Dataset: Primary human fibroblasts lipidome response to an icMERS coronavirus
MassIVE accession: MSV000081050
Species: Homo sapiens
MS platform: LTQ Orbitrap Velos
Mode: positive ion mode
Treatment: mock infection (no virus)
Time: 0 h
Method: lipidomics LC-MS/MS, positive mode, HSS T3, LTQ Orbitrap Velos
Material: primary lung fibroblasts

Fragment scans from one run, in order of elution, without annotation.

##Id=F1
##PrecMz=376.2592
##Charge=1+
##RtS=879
      m/z abundance
 292.0966        43
 293.2896       257
 294.3232        49
 302.2675        84
 309.2090        50
 331.3370       102
 341.3475        52
 358.3346       999
 359.1714       105

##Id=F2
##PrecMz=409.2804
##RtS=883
      m/z abundance
 117.0464        60
 149.0629        52
 220.1419        93
 231.1263        51
 243.1438       150
 245.1026        53
 259.2169        52
 287.1653       172
 291.1594        49
 293.1881        82
 321.3629       105
 323.2917        48
 324.2094        73
 325.0486        73
 331.3464        63
 335.3739        54
 339.3415        75
 346.3188        50
 349.2995       196
 351.2690        86
 353.3115        80
 364.7376       144
 367.1165       159
 373.3952       202
 377.4016        48
 381.3599       102
 391.2742       999
 392.3170       245

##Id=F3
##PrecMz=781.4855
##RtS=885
      m/z abundance
 307.2081        42
 390.3033       999
 481.4662        68
 482.3517        66
 535.3798        59
 558.9241        47
 594.5303        67
 684.2687        50
 696.4941        70
 697.0984        41
 699.2426        54
 707.2027        76
 720.8508        49
 722.0547        53
 723.4040        86
 733.6830       127
 736.4832        47
 737.8316       137
 755.8790        55
 759.5703        63
 761.2476       136
 763.8016       344
 764.7320       112

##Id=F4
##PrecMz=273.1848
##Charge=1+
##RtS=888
      m/z abundance
 134.9987        40
 161.1444        43
 175.1254        72
 189.2267        70
 199.1801        59
 203.2206       127
 217.1524       279
 227.1797        56
 245.2890        57
 255.3091       999

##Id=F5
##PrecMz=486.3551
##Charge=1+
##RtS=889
      m/z abundance
 399.2623       999
 401.2572        50
 423.2918        47
 441.3454        96
 443.0409        50
 468.2287       100
 469.2985       335

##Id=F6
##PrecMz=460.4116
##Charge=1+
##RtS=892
      m/z abundance
 140.1549        80
 321.3019       256
 322.3991        57
 347.3626        57
 348.3161       999
 349.4074        78
 376.1002        40
 397.2952        46
 404.2346        86
 415.3828        42
 442.4070       179
 443.4037       146

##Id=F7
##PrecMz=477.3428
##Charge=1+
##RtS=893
      m/z abundance
 102.1275       999
 128.9535       371
 254.0848        49
 306.1792        67
 363.2729        57
 364.2586        70
 432.3230       139
 444.5461        45
 477.3425       100

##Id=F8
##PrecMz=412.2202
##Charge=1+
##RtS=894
      m/z abundance
 313.1520       211
 355.1501       999
 356.1577       786
 369.2143        41
 412.2201       737

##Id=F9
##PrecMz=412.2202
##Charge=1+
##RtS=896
      m/z abundance
 313.1558       105
 355.1803       338
 356.1754       999
 369.2243       176

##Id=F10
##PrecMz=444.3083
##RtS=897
      m/z abundance
 327.2404        40
 381.3411        82
 399.3039       242
 426.3588       120
 427.3797       999

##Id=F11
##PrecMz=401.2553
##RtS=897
      m/z abundance
  98.9838        69
 101.0960       166
 102.0989        75
 128.9529        46
 143.0104       224
 145.0150       120
 199.0729       999
 200.0763       724
 201.0775       985
 245.1029        56
 299.1626       132
 300.1651       280
 301.1667       559
 401.2578        78

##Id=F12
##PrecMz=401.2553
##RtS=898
      m/z abundance
 199.0260       100
 200.0961        50
 201.0110       100
 299.1629       192
 300.1870       427
 301.1742       999
 356.2827        58
 383.2309        62

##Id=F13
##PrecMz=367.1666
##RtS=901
      m/z abundance
 149.0988        43
 239.2945       132
 245.1583        89
 249.1105       115
 253.2961        56
 279.1843        49
 281.3136        48
 293.2072        41
 307.3453       223
 309.1964       999
 310.3850        41
 311.2399        70
 321.3320        59
 323.2928        40
 331.3781        84
 335.4037        48
 339.3168        69
 340.1035       202
 349.2970       781
 350.3932        64

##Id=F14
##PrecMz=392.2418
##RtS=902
      m/z abundance
 290.1825        25
 306.1815       116
 307.1843       405
 308.1867       538
 309.1707        24
 374.2431       114
 392.2446       999

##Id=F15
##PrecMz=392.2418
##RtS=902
      m/z abundance
 289.1748        41
 290.1610       103
 306.1713       102
 307.1965       287
 308.1940       537
 309.2584        46
 374.2559       999

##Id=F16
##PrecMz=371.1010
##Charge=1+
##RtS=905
      m/z abundance
  91.0574        42
 128.9534        86
 134.0229        40
 137.8198        41
 149.0443       117
 149.0596       247
 195.0349        43
 255.1569        58
 266.9991       320
 268.2636       119
 281.0512       102
 283.0504        52
 285.0093       999
 299.0632        87
 310.1557       187
 322.0122        43
 330.9340        40
 355.0693       588

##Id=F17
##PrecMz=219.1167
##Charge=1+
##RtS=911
      m/z abundance
  90.9871       999
 141.0328       660
 149.1182        71
 159.0301        88
 163.1495        45
 178.1430       121
 191.2017        78
 201.1295       282

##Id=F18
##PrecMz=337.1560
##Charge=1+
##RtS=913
      m/z abundance
 151.1588        49
 179.1715        42
 191.2409        62
 195.1721        46
 207.1760        42
 209.2387        83
 235.2159        52
 277.2913        75
 281.2051        98
 283.2423        46
 301.3347       132
 319.2837       999

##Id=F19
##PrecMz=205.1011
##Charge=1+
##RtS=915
      m/z abundance
  95.1302        95
 107.1169       157
 119.1486        58
 121.1199       215
 123.0961        65
 131.0816        50
 135.1149       999
 146.9435       206
 147.8803        85
 149.0626       548
 161.0364       118
 164.0053       134
 177.1187       180
 187.1937       958
 188.1617       122
 197.2156       105
 198.1866       185
 200.0677       285
 202.1962       605
 203.1333       470

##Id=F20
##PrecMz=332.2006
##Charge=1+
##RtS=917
      m/z abundance
 149.0430        78
 179.0226        77
 180.1955        67
 187.1907        67
 210.1090        88
 219.1089       303
 230.2498        71
 232.8576        92
 244.1721        81
 248.0275        76
 255.0324        72
 258.2410        81
 259.2222        91
 260.2191        90
 269.1447       145
 270.1752        65
 276.1629       192
 287.3287       231
 288.1924       318
 289.0144        60
 290.2487       125
 297.3699       187
 300.2570       178
 302.3713        60
 304.1320        83
 314.2780       999
 315.2553       363
 327.0006        69

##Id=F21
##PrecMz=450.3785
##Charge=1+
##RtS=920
      m/z abundance
 145.0221       124
 217.1711        45
 289.2006       216
 361.3390        47
 433.3091       999

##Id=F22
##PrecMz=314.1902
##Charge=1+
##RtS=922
      m/z abundance
 219.1029       383
 296.2806       859
 297.2496       999

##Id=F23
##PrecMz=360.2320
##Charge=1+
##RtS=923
      m/z abundance
 139.1368       127
 149.0396       178
 165.0532       147
 184.8183       155
 197.2356       165
 200.2413       112
 202.2423       172
 204.1816       140
 216.1398       125
 229.2632       104
 231.1707       131
 245.2465       114
 254.1406       101
 258.2970       273
 260.2809       146
 262.2979       270
 272.2720       102
 275.2291       335
 290.2337       155
 297.3039       274
 300.2439       160
 301.1834       191
 302.2724       128
 314.3855       180
 315.3489       166
 325.3814        92
 343.3741       999
 347.2376       142

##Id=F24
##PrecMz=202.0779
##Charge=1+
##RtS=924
      m/z abundance
 142.1589       116
 146.1539         5
 173.0963         5
 184.2059         6
 202.0777       999

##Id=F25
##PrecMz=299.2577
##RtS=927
      m/z abundance
 142.1720        50
 181.2143        43
 182.2071       156
 183.0679       111
 194.1642        65
 195.0929        47
 199.0905        54
 206.1727        63
 207.1887        81
 219.1769       101
 220.1170       709
 221.1384       999
 225.2182        58
 239.2751        85
 271.2451        55
 281.2333       248
 282.3012       108

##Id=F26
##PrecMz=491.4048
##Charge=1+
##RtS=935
      m/z abundance
 139.0572        45
 365.4022        60
 373.2842        52
 374.3680        48
 375.1703        45
 379.3502       118
 385.1741        64
 389.1478        44
 392.4703        56
 417.3083       160
 419.3918        47
 429.4047        45
 431.3210       257
 433.3349        75
 435.4926       118
 446.4670       187
 447.2360        47
 455.3346        40
 473.3804       999
 474.4066       263
 475.0840       100
 483.1520       331

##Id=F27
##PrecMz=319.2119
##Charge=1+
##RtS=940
      m/z abundance
 149.0773        40
 197.0660       531
 205.0535        46
 207.0751       228
 245.0552        72
 263.0835       999
 273.2566        71
 301.1891       456
 302.2052        46

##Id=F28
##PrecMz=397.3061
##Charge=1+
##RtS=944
      m/z abundance
 134.9950        92
 149.0787        88
 197.1778        51
 207.1488       164
 208.1546       159
 209.0469        51
 225.1718        56
 233.2094        46
 253.2744       112
 263.3210        51
 265.2652        46
 267.1315        58
 269.2905        59
 271.1373        52
 275.1297       162
 279.2141        57
 295.1903        60
 297.2250        72
 337.3082       230
 339.2740       105
 341.2560        85
 352.3195        53
 353.2381       113
 361.2581        55
 365.2840        52
 369.2794        67
 379.2480       999
 380.3152       132

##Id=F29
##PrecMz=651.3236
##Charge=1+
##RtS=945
      m/z abundance
 261.2506       121
 337.3247       302
 353.0362       126
 365.2288       183
 388.4791       153
 391.3208       132
 393.3403       125
 409.0036       125
 443.2649       387
 504.5167       144
 527.5140       127
 535.3361       155
 537.4464       110
 539.0884       141
 549.5793       145
 551.8522       166
 557.8171       175
 566.1764       265
 570.2979       214
 589.8217       205
 591.5538       686
 593.3857       863
 603.3071       134
 606.8136       438
 607.5929       126
 619.5611       446
 621.4724       129
 633.3527       999

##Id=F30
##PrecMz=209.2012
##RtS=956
      m/z abundance
  57.0029        44
  94.9582       143
  99.0587       150
 103.0797       393
 107.0677       161
 111.1301       187
 121.0394       267
 123.1644       422
 125.0749       710
 128.8920       119
 133.0009       221
 138.1443       147
 139.1169       690
 143.1246       200
 150.0633       257
 150.9726       815
 152.1906        87
 164.1630       169
 165.1316       409
 166.1021       427
 167.2158       724
 168.0428       999
 173.0948       274
 181.1853       137
 192.1209       157

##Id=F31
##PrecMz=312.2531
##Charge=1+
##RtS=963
      m/z abundance
 105.1026        96
 141.1271        40
 145.1154        45
 149.1446        79
 183.1332       218
 192.0990        43
 193.1161        93
 207.0946        75
 217.1902        78
 234.1968        80
 253.3031       125
 254.1836        62
 263.2756        42
 266.7858        60
 269.0844        64
 270.2545       168
 277.2893        49
 281.2931       141
 284.3400        66
 294.2702       999
 295.2863       240

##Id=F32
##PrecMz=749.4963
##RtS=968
      m/z abundance
 563.3701        77
 591.3643        66
 647.4265       999
 665.4380       242
 675.4221        52
 731.4840       253
 749.4945       141

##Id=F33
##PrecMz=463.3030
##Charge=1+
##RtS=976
      m/z abundance
 257.2835        44
 265.2040        41
 302.2036        42
 347.2607        44
 349.3778        45
 356.8402        55
 370.7577       102
 371.3665        51
 374.2505        66
 376.3512       166
 403.1407        79
 404.1669        54
 405.2552       739
 406.2845        42
 418.4075        42
 419.2338        52
 444.6514       164
 445.3500       483
 446.1661       686
 454.9196       999

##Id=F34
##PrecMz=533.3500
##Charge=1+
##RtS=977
      m/z abundance
 194.9677       546
 255.1979       162
 271.3137       102
 285.0701       115
 345.2621       185
 355.1092       113
 376.3205       189
 379.2948       160
 403.3120       100
 413.3382       142
 417.4812       121
 421.3861       177
 431.3304       257
 445.4319        96
 451.0551       159
 470.3841       178
 473.3390       149
 475.4730       483
 477.3289       999
 477.9715       190
 484.9420       111
 487.5776       309
 488.5858       248
 501.3315       104
 505.6656       170
 515.4810       768
 516.5106       281
 525.3290       517

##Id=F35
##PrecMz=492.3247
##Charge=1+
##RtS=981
      m/z abundance
 405.4340        46
 406.3802       225
 433.4464        82
 437.4317        46
 475.5187       179
 476.3677       999
 484.5769        80

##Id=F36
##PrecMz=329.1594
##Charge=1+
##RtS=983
      m/z abundance
 149.0579        48
 157.0401        70
 176.9763        72
 187.2007       101
 205.2105        57
 206.0830        64
 207.0723        59
 209.1502       115
 213.0617       308
 217.0912       183
 243.2903        60
 245.0576        51
 251.0444       155
 252.9870       332
 259.2407        54
 268.3309       209
 269.1565       487
 273.1083       999
 284.2791        69
 293.3120        56
 311.3074       225
 312.3028        45

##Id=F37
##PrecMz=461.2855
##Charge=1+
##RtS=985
      m/z abundance
 114.8647       198
 117.8812       201
 128.9527       291
 140.1432       999
 141.1449       235
 149.0592       333
 150.1795       214
 201.0395       235
 240.7628       221
 255.1377       478
 297.8317       201
 321.2788       331
 322.2833       226
 341.3482       192
 343.7733       203
 348.2862       949
 449.0150       210

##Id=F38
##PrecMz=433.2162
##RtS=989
      m/z abundance
  98.9838       254
 105.0332       171
 115.0542        62
 193.1011       999
 208.9529        63
 210.9503        64

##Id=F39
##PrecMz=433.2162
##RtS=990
      m/z abundance
 104.9569       245
 193.1110        88
 293.1707        58
 309.1393       294
 313.2338        97
 320.9341       181
 322.9349       133
 341.0043        44
 348.7165        53
 375.3205        45
 415.2101       999
 416.3401        40
 425.0271        76

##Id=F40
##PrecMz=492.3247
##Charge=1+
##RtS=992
      m/z abundance
 364.4318        47
 405.3210       375
 419.3619        46
 447.4959        47
 474.5289       114
 475.3826       999
 484.0524       124

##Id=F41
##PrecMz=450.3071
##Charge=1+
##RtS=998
      m/z abundance
 331.1944        56
 392.2908        47
 404.3880       150
 405.2445       999
 432.2536       180
 433.2721       175

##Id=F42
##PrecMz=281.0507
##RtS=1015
      m/z abundance
 155.1535        41
 169.1209        50
 235.2108       172
 245.2296       236
 263.2559       999
 264.1951        45

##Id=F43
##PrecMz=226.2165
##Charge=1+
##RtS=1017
      m/z abundance
  72.0970       102
 100.1004       343
 141.1183       239
 150.1372        54
 155.1295        81
 159.1879        46
 166.1737       422
 167.1334       445
 169.2055        54
 184.1168       235
 185.1434        93
 194.1657        74
 198.2082        42
 203.2064        52
 208.1263       999
 209.2401       187

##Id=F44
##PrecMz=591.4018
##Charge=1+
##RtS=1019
      m/z abundance
 532.5266        49
 533.3776       999
 573.6321       108
 574.4791       939

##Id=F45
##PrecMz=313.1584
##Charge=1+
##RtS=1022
      m/z abundance
  90.9720       222
 148.9677        90
 217.0481       848
 235.0837       375
 284.2681        99
 285.2859        80
 295.1274       999

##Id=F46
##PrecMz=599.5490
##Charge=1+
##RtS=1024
      m/z abundance
 140.0710        47
 460.4333       608
 461.4563        81
 486.5051       127
 487.4876       999
 488.4686       135
 541.3947        49
 581.4289        63
 582.4319        49
 599.5537       554

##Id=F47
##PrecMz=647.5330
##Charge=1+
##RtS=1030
      m/z abundance
 140.0974        45
 396.3626        69
 508.4893       631
 526.5118       111
 534.4833        42
 535.5189       999
 536.4495       102
 600.6469       295
 629.7169        93

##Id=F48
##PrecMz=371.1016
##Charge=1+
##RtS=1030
      m/z abundance
 105.0333       283
 105.0683        41
 111.0445        53
 148.1160        40
 149.0446       147
 217.1008       206
 266.9989       304
 268.2624       111
 281.0531        63
 283.0497        73
 285.0093       999
 299.0586        55
 355.0696       594

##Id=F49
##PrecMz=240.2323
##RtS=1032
      m/z abundance
  58.0296       127
  72.0597        98
  86.1016       803
 100.0912       433
 103.0106        60
 112.0114        63
 113.0604        88
 123.1118       126
 125.1411        63
 134.1454       217
 136.0789       104
 139.1241       185
 140.0965        57
 152.1277       162
 162.1689        69
 164.0829       146
 179.1280        56
 180.2046       236
 181.2019       999
 182.1103       230
 194.2222       225
 195.2408       335
 195.9736        65
 198.2225       103
 207.1633       274
 209.2013       135
 225.2319        54
 238.2304        67

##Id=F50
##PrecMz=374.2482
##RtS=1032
      m/z abundance
 119.0855       230
 124.8447        33
 128.9535       135
 157.1873        27
 178.0862       112
 184.1171        27
 255.2318       661
 374.2427       999

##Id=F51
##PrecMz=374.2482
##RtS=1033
      m/z abundance
 245.1927        44
 253.2112        68
 255.3040       824
 256.1508       999
 270.0382        40
 274.2342        56
 290.2031        41
 296.2411       313
 297.1324        74
 300.3213        48
 301.3167        62
 315.1997        42
 316.3853        72
 318.3321        71
 319.2346        45
 329.3317        89
 330.2451        43
 331.9904        52
 342.2600        65
 353.7064        51
 356.3019       465
 357.2717       346
 358.1505       483
